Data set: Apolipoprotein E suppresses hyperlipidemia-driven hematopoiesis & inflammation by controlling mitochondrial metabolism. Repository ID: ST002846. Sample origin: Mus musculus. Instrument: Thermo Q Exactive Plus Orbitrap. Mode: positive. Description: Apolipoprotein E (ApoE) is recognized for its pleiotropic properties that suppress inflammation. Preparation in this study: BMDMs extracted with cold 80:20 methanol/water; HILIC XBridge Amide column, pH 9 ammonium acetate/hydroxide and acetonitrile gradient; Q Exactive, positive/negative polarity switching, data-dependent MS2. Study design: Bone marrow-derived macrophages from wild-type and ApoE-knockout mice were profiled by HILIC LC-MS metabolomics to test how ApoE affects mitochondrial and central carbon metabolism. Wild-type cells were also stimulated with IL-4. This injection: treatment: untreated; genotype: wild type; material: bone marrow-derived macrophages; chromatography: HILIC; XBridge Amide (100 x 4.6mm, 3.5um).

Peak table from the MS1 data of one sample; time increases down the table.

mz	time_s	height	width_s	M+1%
693.9366	235	2.9e5	7	-
650.0115	235	2.8e5	8	-
676.3257	235	2.7e5	10	-
288.2172	235	2.7e5	12	-
626.8408	235	2.7e5	8	-
671.4246	235	2.6e5	7	129
715.0031	235	2.6e5	8	-
661.5287	235	2.6e5	7	-
272.1859	235	2.6e5	7	-
640.7052	235	2.6e5	8	89
636.6249	235	2.6e5	8	75
372.3109	235	2.4e5	7	-
428.3740	235	2.4e5	7	-
520.3340	235	2.4e5	7	-
641.8500	235	2.4e5	7	-
632.1993	235	2.4e5	8	-
646.7422	235	2.3e5	8	-
269.2113	235	2.2e5	7	-
671.5227	235	2.2e5	8	-
698.1379	235	2.2e5	7	-
702.6401	235	2.1e5	8	-
656.6373	235	2.1e5	7	-
693.7351	235	2.1e5	10	-
627.7979	235	2.1e5	7	-
710.3337	235	2.0e5	8	-
623.2945	235	2.0e5	7	-
304.2485	235	1.9e5	5	-
656.7481	235	1.8e5	8	-
302.3054	235	1.8e5	7	-
230.2480	235	1.8e5	7	-
675.5467	235	1.8e5	7	-
564.3589	235	1.8e5	5	-
697.5618	235	1.7e5	7	-
632.0673	235	1.6e5	10	126
695.7702	235	1.5e5	10	-
708.8180	235	1.5e5	5	-
703.0673	235	1.4e5	10	98
663.3191	235	1.4e5	8	-
316.2118	235	1.4e5	8	-
729.6779	235	1.4e5	12	-
681.1780	235	1.3e5	7	-
243.1593	235	1.3e5	7	-
707.1409	235	1.3e5	8	-
693.5369	235	1.0e5	12	-
290.1964	235	1.0e5	8	-
653.8138	235	9.6e4	10	-
707.2440	235	9.3e4	8	-
729.5683	235	8.4e4	10	-
649.8108	237	5.3e5	8	-
526.3146	237	4.9e5	8	28
497.2364	237	4.8e5	7	-
160.0428	237	4.6e5	7	-
667.4208	237	4.2e5	10	-
309.1268	237	4.1e5	8	-
453.2100	237	4.0e5	8	-
541.2629	237	3.4e5	7	-
627.8981	237	2.6e5	7	-
585.2881	237	2.2e5	7	-
636.3033	237	2.1e5	8	-
409.1833	237	2.0e5	14	-
631.9561	237	1.8e5	8	-
651.7460	237	1.5e5	8	-
698.2383	237	1.3e5	10	-
700.7753	237	9.1e4	8	-
681.0526	237	8.6e4	8	-
645.6078	238	2.2e5	12	-
700.6615	238	2.0e5	8	-
260.2221	238	1.3e5	24	-
481.2625	238	1.1e5	9	-
660.3255	238	8.5e4	12	-
437.2358	240	1.3e5	9	-
222.0549	243	7.7e5	25	-
136.9402	243	2.2e5	12	-
208.0750	243	8.4e4	27	-
237.9789	243	6.3e4	7	-
183.0614	247	2.8e5	29	-
241.0495	247	2.1e5	27	-
225.0719	247	1.5e5	25	-
199.0389	247	1.2e5	20	-
224.0881	247	1.2e5	22	-
222.0050	247	1.1e5	15	-
166.0544	247	5.6e4	10	-
146.1651	250	1.1e6	35	8
305.1567	250	3.2e5	19	-
231.1200	250	2.8e5	12	-
251.1253	250	2.4e5	92	-
321.1306	250	1.9e5	19	-
283.0942	250	1.7e5	78	-
365.1567	250	1.2e5	24	-
281.1148	250	1.2e5	66	-
273.1679	250	1.0e5	42	-
349.1831	250	9.7e4	25	-
279.1566	250	8.3e4	25	-
223.0583	250	6.5e4	19	-
187.0938	250	6.5e4	10	-
281.1726	250	6.4e4	82	-
184.0455	250	6.3e4	10	-
80.9931	250	5.7e4	9	-
261.1307	252	9.3e5	19	11
432.2798	252	6.7e5	30	23
253.1756	252	6.1e5	12	-
240.1803	252	4.7e5	27	-
277.1046	252	4.7e5	19	-
287.1963	252	4.2e5	44	15
226.1647	252	3.1e5	24	-
267.0992	252	3.1e5	48	-
209.1382	252	2.8e5	24	-
285.2282	252	2.5e5	19	-
138.0913	252	1.9e5	19	-
301.2120	252	1.9e5	22	-
315.1909	252	1.7e5	54	-
200.0229	252	1.4e5	25	-
268.1035	252	1.3e5	63	-
84.0573	252	1.3e5	24	-
313.2116	252	1.3e5	39	-
165.1134	252	1.1e5	99	-
343.2585	252	9.8e4	19	-
477.3095	252	9.2e4	39	-
297.2019	252	8.1e4	8	-
288.2530	252	7.5e4	46	-
226.0327	252	7.4e4	39	-
318.2269	252	7.1e4	42	-
329.2434	252	7.1e4	7	-
217.1155	252	7.0e4	12	-
150.0550	252	6.9e4	13	-
388.2535	254	1.1e6	25	21
195.1151	254	3.3e5	27	-
288.2279	254	2.9e5	32	-
184.1808	254	2.2e5	51	-
262.2011	254	1.7e5	27	-
129.1385	254	9.7e4	34	-
267.1564	254	9.2e4	42	-
608.3847	254	8.6e4	46	-
284.9542	254	8.6e4	39	-
66.0340	254	8.4e4	114	-
240.0277	254	7.5e4	19	-
124.0240	254	7.4e4	27	-
253.1908	254	6.9e4	22	-
226.0475	254	5.3e4	39	-
60.0446	255	6.9e5	116	-
274.2011	255	3.1e5	41	-
182.1386	255	1.4e5	36	-
131.0814	255	1.0e5	48	-
125.9388	255	8.9e4	48	-
210.1698	255	7.6e4	20	-
198.0525	255	7.5e4	48	-
98.0713	255	7.0e4	118	-
269.2108	255	6.0e4	37	-
302.2434	257	6.9e5	44	15
476.3060	257	4.7e5	32	-
393.2854	257	4.3e5	44	22
195.1133	257	4.0e5	25	-
136.0617	257	3.6e5	44	-
159.1127	257	3.5e5	114	-
104.0705	257	3.4e5	65	-
520.3325	257	2.5e5	42	25
212.1639	257	2.1e5	30	-
168.0253	257	2.1e5	35	-
106.0862	257	2.0e5	42	-
405.2098	257	2.0e5	66	-
182.0811	257	1.9e5	36	-
150.1124	257	1.8e5	42	-
117.1134	257	1.6e5	30	-
196.1541	257	1.5e5	36	-
255.1589	257	1.5e5	30	-
194.1176	257	1.4e5	42	-
245.1745	257	1.2e5	37	-
193.1435	257	1.2e5	34	-
259.1902	257	1.2e5	34	-
298.1856	257	1.2e5	42	-
212.1384	257	1.2e5	25	-
107.0702	257	1.1e5	25	-
174.1487	257	1.0e5	42	-
279.0931	257	1.0e5	111	-
190.1074	257	9.4e4	37	-
402.0973	257	8.0e4	42	-
281.1063	257	7.8e4	32	-
285.2057	257	7.5e4	41	-
158.1175	257	7.4e4	49	-
359.1239	257	7.3e4	42	-
228.2321	257	7.3e4	100	-
318.1905	257	6.8e4	37	-
204.1230	257	6.8e4	27	-
195.0218	257	6.7e4	19	-
211.0122	257	6.2e4	46	-
246.2062	257	6.0e4	10	-
225.0293	259	1.0e6	39	-
247.1665	259	9.4e5	95	14
89.0597	259	8.5e5	29	-
246.1698	259	5.9e5	34	11
206.1386	259	5.5e5	32	-
230.1749	259	5.4e5	30	-
227.1752	259	5.1e5	30	-
262.1648	259	5.0e5	37	14
184.0028	259	4.8e5	41	-
224.1855	259	4.7e5	107	-
226.1799	259	4.3e5	32	14
258.1983	259	4.1e5	42	15
229.1433	259	4.0e5	36	-
209.0518	259	3.8e5	44	-
251.1852	259	3.7e5	42	-
266.1053	259	3.4e5	30	-
235.9128	259	3.2e5	30	-
260.1855	259	3.1e5	37	-
272.1855	259	2.8e5	32	-
180.1089	259	2.8e5	39	-
69.0448	259	2.3e5	42	-
141.9128	259	2.3e5	49	-
274.1647	259	1.9e5	39	-
113.1073	259	1.8e5	46	-
324.1580	259	1.7e5	41	-
278.1054	259	1.7e5	37	-
248.1491	259	1.6e5	29	-
341.8172	259	1.4e5	41	-
199.1487	259	1.4e5	34	-
393.1578	259	1.3e5	39	-
192.9443	259	1.3e5	44	-
145.0971	259	1.3e5	34	-
308.1156	259	1.2e5	32	-
280.1209	259	1.2e5	34	-
324.8452	259	1.2e5	25	-
303.1911	259	1.0e5	24	-
495.7986	259	1.0e5	37	-
276.1802	259	1.0e5	41	-
102.0913	259	9.7e4	46	-
250.1648	259	9.3e4	39	-
283.1305	259	9.3e4	37	-
188.0917	259	9.1e4	32	-
268.9803	259	8.6e4	41	-
268.1307	259	8.4e4	19	-
269.0784	259	8.2e4	41	-
164.0067	259	8.1e4	30	-
294.1729	259	8.1e4	42	-
144.1018	259	7.7e4	39	-
146.0599	259	7.5e4	20	-
187.0575	259	7.3e4	34	-
268.2117	259	6.9e4	15	-
134.0811	259	6.5e4	49	-
243.9276	259	6.4e4	13	-
280.2114	259	5.8e4	25	-
124.0869	260	1.3e6	42	7
133.0858	260	1.2e6	30	6
200.1450	260	5.2e5	39	17
283.1749	260	4.1e5	29	-
233.9146	260	4.0e5	30	-
232.1541	260	3.7e5	32	-
177.1120	260	3.6e5	30	-
170.0811	260	3.0e5	39	-
243.1589	260	1.9e5	34	-
128.0706	260	1.8e5	80	-
288.1802	260	1.5e5	39	-
422.1948	260	1.4e5	44	-
295.1307	260	1.3e5	46	-
83.0577	260	1.2e5	35	-
260.1602	260	1.2e5	39	-
257.2017	260	1.2e5	41	-
395.1950	260	1.2e5	34	-
327.2007	260	1.1e5	22	-
103.9551	260	1.1e5	32	-
225.1484	260	1.0e5	41	-
300.2162	260	9.6e4	37	-
304.1751	260	9.5e4	48	-
122.0713	260	9.1e4	100	-
189.0194	260	8.8e4	24	-
86.0600	260	7.7e4	44	-
343.2224	260	7.5e4	15	-
148.0869	260	7.4e4	15	-
322.1316	260	7.0e4	39	-
195.2235	260	7.0e4	12	-
286.2011	260	6.9e4	34	-
184.0966	260	6.6e4	25	-
255.1954	260	6.6e4	41	-
332.2424	260	6.2e4	25	-
223.1689	260	6.1e4	25	-
257.1381	260	5.8e4	32	-
130.0862	262	1.1e6	30	7
224.8921	262	6.4e5	46	-
337.1420	262	4.0e5	37	-
325.8433	262	3.5e5	42	-
175.1076	262	2.9e5	34	-
174.1123	262	2.8e5	27	-
125.0709	262	2.2e5	41	-
72.0808	262	2.0e5	116	-
227.1639	262	2.0e5	34	-
410.8209	262	1.9e5	42	-
364.1417	262	1.6e5	36	-
190.1436	262	1.6e5	46	-
202.1072	262	1.6e5	34	-
158.0811	262	1.5e5	30	-
162.0085	262	1.5e5	32	-
312.1551	262	1.4e5	48	-
274.1795	262	1.3e5	44	-
276.1439	262	1.3e5	36	-
185.1171	262	1.2e5	36	-
126.0548	262	1.1e5	49	-
166.0863	262	1.1e5	106	-
304.0608	262	1.1e5	44	-
290.1959	262	1.0e5	37	-
193.1183	262	9.9e4	34	-
290.1595	262	9.6e4	41	-
224.0946	262	9.6e4	41	-
201.1344	262	9.4e4	41	-
293.1148	262	9.2e4	42	-
243.0021	262	8.6e4	34	-
340.2588	262	7.5e4	12	-
239.1637	262	6.9e4	34	-
239.1279	262	6.7e4	8	-
208.1178	262	6.6e4	24	-
527.7466	262	6.2e4	25	-
388.1829	262	5.2e4	83	-
207.1590	264	4.7e5	106	13
151.1027	264	1.6e5	25	-
129.1022	264	1.5e5	102	-
151.0911	264	1.3e5	22	-
115.0866	264	1.2e5	109	-
195.1108	264	1.2e5	35	-
172.1330	264	9.7e4	36	-
168.1301	264	9.6e4	10	-
327.8411	264	8.0e4	37	-
124.0523	264	7.6e4	19	-
228.1786	264	7.1e4	20	-
271.1540	264	6.6e4	31	-
173.1171	264	6.4e4	20	-
376.2584	264	5.8e4	36	-
123.0598	264	5.6e4	15	-
107.9667	265	3.9e5	51	-
88.0756	265	1.5e5	44	-
151.1046	265	6.4e4	19	-
189.1231	265	6.1e4	32	-
74.0964	267	7.5e5	53	-
143.0815	267	3.5e5	32	-
190.9572	267	2.6e5	30	-
211.1327	267	2.2e5	36	-
191.0504	267	1.7e5	51	-
190.0556	267	1.6e5	49	-
241.1791	267	1.6e5	34	-
151.1016	267	1.2e5	27	-
125.0821	267	1.2e5	87	-
127.0865	267	1.0e5	65	-
60.0639	267	1.0e5	41	-
139.0502	267	9.1e4	34	-
222.1487	267	7.8e4	49	-
155.1065	267	7.8e4	27	-
322.8471	267	7.6e4	29	-
193.1223	267	6.9e4	29	-
254.1596	267	6.9e4	36	-
76.0393	267	6.4e4	102	-
227.1275	267	6.4e4	25	-
188.1280	267	6.1e4	30	-
200.0915	267	5.9e4	19	-
245.1379	267	5.7e4	15	-
479.8240	267	5.5e4	25	-
131.1179	269	6.5e5	107	-
243.1338	269	3.0e5	37	-
188.9575	269	2.6e5	30	-
148.0967	269	2.3e5	29	-
158.1538	269	2.2e5	60	-
151.0899	269	1.6e5	25	-
146.0811	269	1.2e5	63	-
84.0573	269	1.2e5	14	-
70.0652	269	1.2e5	116	-
381.1681	269	8.9e4	36	-
126.0661	269	8.2e4	37	-
201.9755	269	8.0e4	42	-
237.9110	269	8.0e4	22	-
375.0976	269	7.9e4	42	-
276.2166	269	7.9e4	30	-
204.1594	269	6.1e4	41	-
187.9992	269	6.1e4	20	-
392.2456	269	5.9e4	19	-
176.0704	269	5.7e4	14	-
129.0658	269	5.3e4	14	-
187.1076	269	4.6e4	15	-
230.1390	270	9.0e4	37	-
154.0861	270	8.4e4	39	-
226.1072	270	7.9e4	25	-
209.1033	270	7.4e4	25	-
136.0968	270	7.3e4	39	-
119.0896	270	7.0e4	109	-
178.1226	270	6.4e4	29	-
87.0552	270	6.3e4	27	-
151.0875	270	5.8e4	22	-
273.1442	270	5.8e4	19	-
284.2064	270	4.9e4	27	-
438.3782	270	4.7e4	19	-
199.1076	272	1.4e5	114	-
195.1372	272	9.6e4	37	-
275.0945	272	9.5e4	32	-
168.1301	272	9.4e4	22	-
296.1157	272	8.3e4	27	-
290.1051	272	7.5e4	37	-
113.0709	272	7.3e4	31	-
255.0628	272	6.9e4	22	-
213.1121	272	6.8e4	20	-
225.1889	272	6.5e4	38	-
214.2528	272	5.9e4	44	-
246.1336	272	5.4e4	25	-
216.1594	272	4.5e4	15	-
172.0967	274	6.7e5	34	-
309.8695	274	3.7e5	42	-
